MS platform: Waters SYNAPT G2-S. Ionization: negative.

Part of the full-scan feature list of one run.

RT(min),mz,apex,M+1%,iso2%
7.20,1132.563,1.6e3,135,-
7.20,377.034,1.3e3,25,-
7.20,350.170,8.3e2,-,-
7.20,362.982,6.6e2,-,-
7.20,239.164,6.2e2,-,-
7.20,283.026,4.6e2,-,-
7.20,297.077,4.6e2,-,-
7.20,307.193,4.4e2,-,-
7.22,285.040,5.5e3,14,-
7.22,207.070,2.6e3,-,-
7.22,407.009,1.5e3,29,-
7.22,425.183,1.1e3,-,-
7.22,478.213,7.9e2,-,-
7.22,263.129,7.5e2,-,-
7.22,353.197,4.2e2,-,-
7.24,344.154,4.0e3,23,-
7.24,342.138,2.7e3,-,-
7.24,243.160,1.5e3,-,-
7.24,470.187,1.5e3,28,-
7.24,383.027,7.5e2,-,-
7.24,473.252,5.7e2,36,-
7.24,494.259,5.6e2,-,-
7.24,367.175,4.4e2,-,-
7.26,380.975,5.0e3,18,11
7.26,299.056,4.2e3,22,-
7.26,349.166,3.8e3,-,-
7.26,333.192,1.6e3,-,-
7.26,353.125,1.2e3,-,-
7.26,286.080,1.0e3,-,-
7.26,395.208,9.0e2,28,-
7.26,393.156,6.2e2,-,-
7.26,979.495,5.8e2,-,-
7.26,514.075,5.5e2,-,-
7.26,377.234,4.1e2,-,-
7.27,240.161,5.2e3,14,-
7.27,228.161,2.3e3,-,-
7.27,309.134,1.4e3,31,-
7.27,533.234,1.3e3,35,-
7.27,273.077,1.2e3,-,-
7.27,413.219,1.2e3,-,-
7.27,301.018,7.5e2,-,-
7.27,302.144,4.8e2,-,-
7.27,357.193,4.5e2,-,-
7.29,471.312,3.5e3,-,-
7.29,369.192,2.3e3,13,-
7.29,283.062,1.5e3,-,-
7.29,284.032,1.2e3,-,-
7.29,253.050,1.0e3,-,-
7.31,226.145,4.8e3,-,-
7.31,243.160,1.6e3,-,-
7.31,481.170,1.6e3,26,-
7.31,253.108,1.1e3,-,-
7.31,223.170,1.0e3,-,-
7.31,181.159,8.4e2,-,-
7.31,175.025,8.1e2,-,-
7.31,376.998,5.6e2,-,-
7.31,356.155,4.6e2,-,-
7.31,588.214,3.7e2,-,-
7.32,252.161,2.2e3,-,-
7.32,485.291,2.0e3,29,-
7.32,513.072,2.0e3,-,-
7.32,365.196,1.2e3,-,-
7.32,499.309,8.7e2,-,-
7.32,279.160,8.3e2,-,-
7.32,297.041,7.2e2,-,-
7.32,481.176,6.1e2,-,-
7.35,593.296,2.0e3,-,-
7.35,325.202,1.6e3,-,-
7.35,487.306,1.6e3,-,-
7.35,268.155,8.4e2,-,-
7.35,387.145,4.7e2,-,-
7.35,381.021,4.0e2,-,-
7.35,483.275,3.7e2,-,-
7.35,535.052,3.7e2,-,-
7.37,329.107,1.9e3,20,-
7.37,349.039,1.8e3,-,-
7.37,561.259,5.8e2,-,-
7.37,270.052,3.7e2,-,-
7.39,363.182,6.0e3,26,-
7.39,392.992,7.8e2,-,-
7.39,258.991,6.1e2,-,-
7.39,207.994,3.4e2,-,-
7.40,491.158,5.4e3,-,-
7.40,227.129,5.1e3,-,-
7.40,353.197,2.9e3,-,-
7.40,309.101,2.1e3,-,-
7.40,311.186,1.1e3,-,-
7.40,313.111,8.0e2,-,-
7.40,455.169,7.8e2,46,-
7.40,113.024,6.7e2,-,-
7.40,391.285,6.1e2,-,-
7.40,183.138,5.3e2,-,-
7.40,317.107,4.8e2,-,-
7.40,391.183,3.9e2,-,-
7.42,235.133,3.2e3,-,-
7.42,645.326,1.9e3,-,-
7.42,485.328,1.7e3,-,-
7.42,193.088,9.8e2,-,-
7.42,487.238,7.4e2,-,-
7.42,403.193,4.5e2,-,-
7.44,525.247,3.4e3,33,-
7.44,183.102,3.3e3,14,-
7.44,1113.550,1.8e3,64,-
7.44,471.313,1.8e3,45,-
7.44,1067.545,1.7e3,62,-
7.44,358.132,1.2e3,16,-
7.44,447.239,9.2e2,-,-
7.44,233.118,8.6e2,-,-
7.44,319.117,5.4e2,-,-
7.44,353.106,5.1e2,-,-
7.44,207.138,4.4e2,-,-
7.44,371.078,3.6e2,-,-
7.44,637.299,3.5e2,-,-
7.44,567.257,3.5e2,-,-
7.46,359.063,3.4e3,20,-
7.46,330.137,1.6e3,-,-
7.46,275.096,1.3e3,-,-
7.46,343.050,7.4e2,-,-
7.46,310.105,3.4e2,-,-
7.47,239.165,2.7e3,-,-
7.47,313.062,4.0e2,-,-
7.49,236.097,8.4e2,-,-
7.49,180.912,3.5e2,-,-
7.51,389.270,1.3e3,-,-
7.51,1037.534,1.1e3,-,-
7.51,277.145,9.3e2,-,-
7.51,174.956,8.0e2,-,-
7.51,409.188,5.5e2,-,-
7.54,311.150,8.7e2,-,-
7.55,471.312,4.8e3,30,-
7.55,361.166,9.1e2,-,-
7.55,403.176,7.5e2,-,-
7.55,277.107,4.5e2,-,-
7.55,411.979,4.1e2,-,-
7.55,265.109,3.6e2,-,-
7.57,395.207,3.5e3,30,-
7.57,351.055,3.1e3,20,-
7.57,311.223,2.6e3,-,-
7.57,335.187,1.3e3,-,-
7.57,381.225,6.3e2,-,-
7.57,376.998,4.9e2,-,-
7.57,267.124,4.8e2,-,-
7.57,209.117,4.7e2,-,-
7.57,551.046,4.5e2,-,-
7.57,405.193,4.4e2,-,-
7.59,383.208,9.0e2,-,-
7.60,293.140,3.6e3,16,-
7.60,385.223,1.2e3,-,-
7.60,530.072,4.9e2,-,-
7.60,130.966,3.9e2,-,-
7.62,389.270,1.1e3,32,-
7.62,309.171,8.9e2,-,-
7.64,485.291,2.0e3,-,-
7.64,199.996,1.8e3,-,-
7.64,315.254,6.1e2,-,-
7.64,296.096,5.6e2,-,-
7.64,124.006,4.5e2,-,-
7.64,414.157,4.0e2,-,-
7.66,323.023,1.2e3,34,-
7.66,309.207,5.5e2,-,-
7.66,473.327,5.2e2,30,-
7.67,303.126,1.3e3,26,-
7.67,367.158,5.3e2,-,-
7.69,283.061,4.9e3,15,3
7.69,268.038,9.2e2,-,-
7.69,403.047,5.1e2,-,-
7.72,535.257,3.3e3,29,-
7.72,385.079,2.2e3,19,-
7.72,485.328,6.7e2,-,-
7.72,255.103,3.9e2,-,-
7.74,387.254,2.7e3,-,-
7.74,223.171,7.8e2,-,-
7.74,271.028,4.0e2,-,-
7.74,353.199,3.8e2,-,-
7.74,397.223,3.4e2,-,-
7.75,305.142,1.5e3,22,-
7.77,263.129,4.1e2,-,-
7.79,237.114,2.5e3,17,-
7.79,351.019,1.8e3,19,-
7.79,355.123,1.6e3,22,-
7.79,259.064,1.3e3,23,-
7.79,367.213,1.2e3,-,-
7.79,377.161,9.4e2,-,-
7.79,417.193,7.8e2,-,-
7.79,271.061,7.3e2,-,-
7.79,379.176,6.0e2,-,-
7.79,223.095,3.6e2,-,-
7.80,313.239,4.0e3,-,-
7.80,377.198,1.4e3,28,-
7.80,471.312,1.4e3,-,-
7.80,279.124,7.0e2,-,-
7.80,375.182,6.0e2,-,-
7.80,223.098,4.5e2,-,-
7.80,703.281,3.9e2,-,-
7.80,791.388,3.9e2,-,-
7.82,350.035,1.0e3,-,-
7.82,541.030,6.6e2,-,-
7.82,291.037,5.4e2,-,-
7.84,333.133,5.0e2,-,-
7.84,257.049,4.5e2,-,-
7.84,337.168,4.1e2,-,-
7.84,207.995,4.0e2,-,-
7.86,351.182,2.7e3,24,-
7.86,334.174,7.3e2,-,-
7.86,253.051,6.2e2,-,-
7.86,279.197,4.7e2,-,-
7.87,313.238,2.9e3,-,-
7.87,209.085,2.4e3,12,-
7.87,275.060,1.8e3,-,-
7.87,328.159,1.1e3,25,-
7.87,333.008,1.1e3,-,-
7.87,322.047,4.3e2,-,-
7.87,499.178,3.5e2,-,-
7.90,487.229,3.6e2,-,-
7.92,333.171,2.9e3,-,-
7.92,702.282,2.0e3,32,-
7.92,486.228,5.6e2,-,-
7.92,492.229,4.0e2,-,-
7.94,311.223,1.2e3,29,-
7.94,249.113,8.4e2,-,-
7.94,445.223,8.1e2,-,-
7.94,379.212,6.5e2,-,-
7.94,486.224,5.9e2,-,-
7.94,394.170,4.4e2,-,-
7.95,335.187,5.8e3,14,-
7.95,530.071,7.5e2,-,-
7.95,547.242,7.2e2,24,-
7.95,304.159,4.7e2,-,-
7.97,551.051,6.2e2,-,-
7.97,185.118,4.1e2,-,-
7.99,471.313,8.6e2,-,-
7.99,498.291,8.0e2,26,-
7.99,487.237,7.9e2,-,-
8.00,631.387,2.4e3,-,-
8.00,391.181,4.4e2,-,-
8.02,390.142,8.9e2,28,-
8.02,314.053,4.7e2,-,-
8.02,474.112,4.6e2,-,-
8.02,225.077,3.6e2,-,-
8.04,387.095,5.3e3,23,13
8.04,391.286,2.8e3,-,-
8.04,313.239,1.3e3,-,-
8.04,385.133,6.3e2,-,-
8.04,285.208,6.0e2,-,-
8.06,351.182,2.0e3,-,-
8.06,315.256,1.6e3,-,-
8.06,689.317,1.5e3,-,-
8.06,442.122,4.6e2,-,-
8.06,344.871,3.5e2,-,-
8.08,412.142,3.3e3,-,-
8.08,445.225,2.2e3,-,-
8.08,711.299,1.1e3,46,24
8.08,377.162,8.4e2,-,-
8.08,444.080,7.6e2,42,39
8.08,393.194,7.3e2,-,-
8.08,378.164,4.5e2,-,-
8.08,428.113,4.3e2,-,-
8.10,464.104,7.2e2,-,-
8.10,344.790,3.8e2,-,-
8.10,258.992,3.7e2,-,-
8.12,307.156,2.5e3,21,-
8.12,293.212,2.2e3,22,-
8.12,690.320,4.0e2,50,-
8.14,413.146,6.7e2,27,-
8.14,513.073,4.0e2,-,-
8.15,365.197,1.6e3,23,-
8.15,538.317,1.5e3,-,-
8.15,575.288,5.6e2,-,-
8.15,309.208,3.7e2,-,-
8.17,315.254,3.1e3,16,-
8.17,541.036,3.4e2,-,-
8.19,638.333,1.1e3,-,-
8.19,391.177,1.1e3,-,-
8.19,443.210,5.5e2,-,-
8.20,200.498,4.1e2,-,-
8.24,287.129,5.9e3,-,-
8.24,345.137,3.4e2,-,-
8.27,524.280,2.5e3,-,-
8.27,342.138,2.0e3,20,-
8.27,277.145,8.3e2,-,-
8.28,612.334,2.1e3,23,-
8.28,493.039,7.9e2,30,-
8.28,552.309,5.1e2,-,-
8.28,224.021,3.6e2,-,-
8.30,459.241,7.3e2,-,-
8.30,347.187,4.6e2,-,-
8.30,291.198,4.3e2,-,-
8.32,249.113,2.7e3,19,-
8.32,544.267,2.4e3,13,-
8.32,793.401,6.3e2,-,-
8.32,319.156,4.5e2,-,-
8.34,251.129,3.6e3,18,-
8.34,632.320,2.9e3,-,-
8.34,401.212,1.1e3,28,-
8.34,367.213,1.1e3,-,-
8.34,447.136,6.9e2,20,-
8.34,112.985,6.7e2,-,-
8.34,381.229,4.1e2,-,-
8.34,293.181,4.0e2,-,-
8.35,373.166,1.8e3,30,-
8.35,309.174,4.2e2,-,-
8.39,455.317,1.4e3,-,-
8.39,395.153,8.6e2,25,22
8.39,363.217,7.3e2,-,-
8.39,337.240,5.2e2,-,-
8.40,269.211,5.6e2,-,-
8.40,233.155,5.5e2,-,-
8.42,422.328,1.8e3,-,-
8.42,221.155,1.7e3,-,-
8.42,507.207,6.0e2,-,-
8.42,614.334,5.4e2,-,-
8.47,363.182,3.2e3,23,-
8.48,480.311,1.6e3,-,-
8.48,331.069,6.9e2,-,-
8.48,507.204,6.2e2,38,-
8.50,293.212,2.0e3,17,-
8.50,357.084,5.3e2,-,-
8.54,671.412,8.8e2,-,-
8.54,285.080,4.0e2,-,-
8.55,263.130,1.6e3,-,-
8.55,313.239,1.2e3,-,-
8.55,271.228,1.1e3,-,-
8.57,297.244,1.8e3,-,-
8.59,293.213,2.0e3,-,-
8.59,315.254,1.0e3,-,-
8.59,792.390,4.1e2,-,-
8.59,343.250,3.7e2,-,-
8.60,255.233,3.5e3,-,-
8.60,419.172,5.1e2,34,-
8.60,371.128,4.5e2,-,-
8.60,379.213,4.3e2,-,-
8.63,566.348,1.6e3,-,-
8.65,525.039,5.0e2,-,-
8.67,791.388,8.8e2,-,-
8.68,725.402,8.3e2,-,-
8.70,269.212,7.6e2,-,-
8.72,478.295,4.5e3,-,-
8.74,506.326,4.9e3,27,-
8.74,281.249,1.9e3,-,-
8.74,955.457,4.3e2,-,-
8.77,250.145,2.8e3,-,-
8.79,295.228,5.2e3,17,-
8.79,395.154,2.4e3,30,-
8.79,112.985,5.8e2,-,-
8.79,525.036,5.5e2,-,-
8.82,533.234,5.5e2,-,-
8.83,373.203,1.0e3,-,-
8.83,399.183,4.2e2,-,-
8.85,334.175,2.1e3,-,-
8.85,345.171,9.3e2,-,-
8.85,383.193,3.7e2,-,-
8.87,330.175,2.0e3,26,-
8.87,777.369,3.4e2,-,-
8.88,550.353,1.6e3,28,-
8.88,490.331,1.6e3,-,-
8.88,530.288,7.4e2,-,-
8.88,360.133,3.4e2,-,-
8.90,552.368,5.7e3,27,-
8.90,492.347,3.5e3,-,-
8.92,415.251,1.1e3,-,-
8.92,335.177,3.7e2,-,-
8.94,399.185,8.8e2,-,-
8.94,367.246,4.8e2,-,-
8.95,269.212,4.4e2,-,-
8.97,345.084,3.6e2,-,-
9.00,717.360,6.8e2,-,-
9.00,433.237,5.9e2,-,-
9.00,703.347,4.7e2,53,-
9.00,628.385,3.4e2,-,-
9.02,610.374,2.9e3,34,-
9.02,325.112,1.9e3,33,-
9.02,375.184,4.9e2,-,-
9.03,325.183,4.1e2,-,-
9.05,313.111,1.7e3,16,-
9.05,397.168,1.2e3,-,-
9.05,298.246,5.3e2,-,-
9.07,505.304,3.6e2,-,-
9.10,295.228,7.0e2,-,-
9.10,289.145,4.0e2,-,-
9.10,425.166,3.9e2,-,-
9.12,297.244,2.5e3,-,-
9.12,269.213,6.4e2,-,-
9.12,309.146,5.2e2,-,-
9.12,283.264,5.0e2,-,-
9.12,636.389,4.5e2,-,-
9.14,351.127,4.0e3,-,-
9.14,397.169,1.3e3,24,-
9.14,359.186,6.8e2,-,-
9.14,257.212,4.5e2,-,-
9.15,313.112,3.1e3,-,-
9.15,490.235,3.4e2,-,-
9.18,194.906,9.8e2,-,-
9.18,292.132,9.4e2,-,-
9.18,323.260,3.9e2,-,-
9.20,271.228,7.3e2,-,-
9.20,399.149,5.1e2,-,-
9.22,480.311,1.7e3,-,-
9.23,508.342,3.4e3,-,-
9.23,369.145,2.6e3,-,-
9.23,283.264,1.3e3,-,-
